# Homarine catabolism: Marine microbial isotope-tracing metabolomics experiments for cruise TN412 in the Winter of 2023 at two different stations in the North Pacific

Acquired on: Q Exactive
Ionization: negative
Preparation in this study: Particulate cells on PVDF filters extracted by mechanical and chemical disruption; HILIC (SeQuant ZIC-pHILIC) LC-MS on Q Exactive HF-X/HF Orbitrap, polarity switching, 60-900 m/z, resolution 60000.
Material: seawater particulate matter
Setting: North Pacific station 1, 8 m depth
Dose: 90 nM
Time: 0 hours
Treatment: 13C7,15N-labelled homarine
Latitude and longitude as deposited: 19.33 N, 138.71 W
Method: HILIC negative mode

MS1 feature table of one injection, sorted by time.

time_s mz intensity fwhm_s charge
5 148.015 1.1e5 5 -
6 96.976 2.4e5 4 -
6 115.003 2.2e5 12 -
6 99.008 2.2e5 5 -
6 129.018 1.4e5 5 -
6 113.023 1.3e5 6 -
6 109.028 1.1e5 4 -
6 123.008 1.0e5 7 -
6 125.023 9.5e4 5 -
8 174.031 1.7e5 5 -
8 227.057 7.3e4 13 -
10 114.935 1.4e5 48 -
10 61.017 8.0e4 6 -
10 212.134 4.6e4 10 -
10 209.949 7.6e4 4 -
13 91.029 2.4e5 4 -
13 61.998 8.0e4 7 -
15 256.236 1.3e5 134 -
15 207.945 5.9e4 17 -
15 129.055 4.0e4 15 -
16 313.910 6.3e4 52 -
16 473.283 5.8e4 22 -
17 273.918 8.7e4 11 -
18 419.874 4.5e4 34 -
19 117.091 9.3e4 161 -
19 221.154 2.7e4 7 -
20 379.882 5.8e4 56 -
22 239.140 6.7e4 84 -
22 283.630 3.9e4 31 -
22 178.902 3.4e4 11 -
23 184.967 4.1e4 23 -
24 227.202 4.0e4 11 -
25 337.331 3.6e4 9 -
26 116.933 6.5e4 38 -
26 157.012 4.0e4 17 -
26 211.278 4.0e4 19 -
26 112.998 3.9e4 14 -
27 334.897 1.7e5 58 -
27 90.970 3.4e4 47 -
27 250.037 3.3e4 20 -
27 96.987 2.7e4 9 -
28 294.904 2.3e5 69 -
28 61.027 8.0e4 14 -
29 80.011 2.0e5 73 -
29 61.998 1.1e5 21 -
29 148.112 3.7e4 15 -
30 109.040 1.9e5 4 -
30 82.040 1.6e5 3 -
30 91.029 1.4e5 4 -
31 166.957 1.6e5 67 -
31 61.005 4.4e4 14 -
31 400.868 1.9e5 59 -
31 440.861 1.0e5 27 -
31 145.983 6.1e4 37 -
31 347.886 5.6e4 25 -
31 130.998 3.3e4 15 -
32 238.128 5.6e4 54 -
33 139.937 4.9e4 21 -
33 221.154 3.4e4 10 -
34 144.975 7.1e4 49 -
34 612.797 6.2e4 24 -
34 129.018 2.5e4 12 -
35 194.906 3.8e4 9 -
35 128.034 3.2e4 11 -
35 417.976 2.3e4 7 -
36 377.983 4.2e4 19 -
36 268.925 3.9e4 25 -
37 91.029 1.5e5 3 -
37 96.008 4.5e4 15 -
37 227.202 3.2e4 8 -
37 94.004 2.3e4 6 -
39 61.027 7.4e4 15 -
39 178.902 3.1e4 6 -
41 239.113 2.7e4 14 -
43 485.846 3.4e4 5 -
43 506.833 7.5e4 28 -
43 211.278 4.0e4 24 -
43 157.011 3.6e4 19 -
43 96.987 2.5e4 7 -
46 250.037 3.1e4 23 -
47 272.019 5.4e4 72 -
49 141.001 8.0e4 7 -
49 145.970 3.0e4 5 -
50 61.017 7.3e4 18 -
50 239.107 2.2e4 8 -
52 311.169 5.3e4 52 -
53 207.945 3.4e4 7 -
53 112.998 3.1e4 11 -
55 170.996 4.3e4 18 -
56 339.905 1.1e5 32 -
56 61.027 6.4e4 23 -
56 221.154 4.7e4 17 -
56 107.035 3.8e4 6 -
56 96.008 3.6e4 12 -
57 61.010 4.2e4 11 -
57 239.113 2.9e4 16 -
58 62.984 4.7e4 15 -
58 130.998 3.3e4 16 -
60 300.980 7.0e4 17 -
61 214.081 1.6e5 12 -
